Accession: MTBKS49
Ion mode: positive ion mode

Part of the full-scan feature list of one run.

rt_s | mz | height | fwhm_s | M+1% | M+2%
290 | 798.110 | 8.4e1 | 3 | - | -
290 | 447.082 | 7.8e1 | 2 | - | -
290 | 767.087 | 7.5e1 | 5 | - | -
290 | 1106.142 | 6.9e1 | 4 | - | -
290 | 861.009 | 6.9e1 | 4 | - | -
290 | 1088.150 | 6.4e1 | 4 | - | -
290 | 623.057 | 6.3e1 | 4 | - | -
290 | 335.056 | 6.1e1 | 4 | - | -
290 | 744.065 | 5.3e1 | 3 | - | -
290 | 437.017 | 5.0e1 | 4 | - | -
290 | 443.005 | 4.9e1 | 4 | - | -
290 | 1471.133 | 4.5e1 | 3 | - | -
290 | 317.042 | 4.1e1 | 4 | - | -
290 | 724.056 | 3.9e1 | 4 | - | -
290 | 239.051 | 3.2e1 | 5 | - | -
290 | 1199.059 | 3.2e1 | 4 | - | -
290 | 459.115 | 3.2e1 | 3 | - | -
290 | 422.988 | 3.2e1 | 4 | - | -
290 | 1061.114 | 1.2e2 | 3 | 45 | 61
290 | 733.080 | 1.1e2 | 4 | - | -
290 | 749.077 | 1.1e2 | 8 | - | -
290 | 663.101 | 1.0e2 | 2 | - | -
290 | 547.122 | 9.8e1 | 3 | - | -
290 | 1473.145 | 9.2e1 | 3 | - | -
290 | 619.069 | 8.6e1 | 4 | - | -
290 | 696.143 | 8.4e1 | 3 | - | -
290 | 208.285 | 8.0e1 | 2 | - | -
290 | 531.101 | 7.8e1 | 3 | - | -
290 | 687.154 | 7.8e1 | 3 | - | -
290 | 665.121 | 7.1e1 | 3 | - | -
290 | 347.087 | 7.1e1 | 3 | - | -
290 | 415.966 | 6.6e1 | 4 | - | -
290 | 700.119 | 6.5e1 | 3 | 73 | -
290 | 1045.181 | 6.3e1 | 3 | - | -
290 | 602.042 | 6.2e1 | 5 | - | -
290 | 839.144 | 6.1e1 | 3 | - | -
290 | 147.041 | 5.9e1 | 4 | - | -
290 | 208.790 | 5.7e1 | 3 | - | -
290 | 380.035 | 5.6e1 | 5 | - | -
290 | 1055.085 | 5.1e1 | 3 | - | -
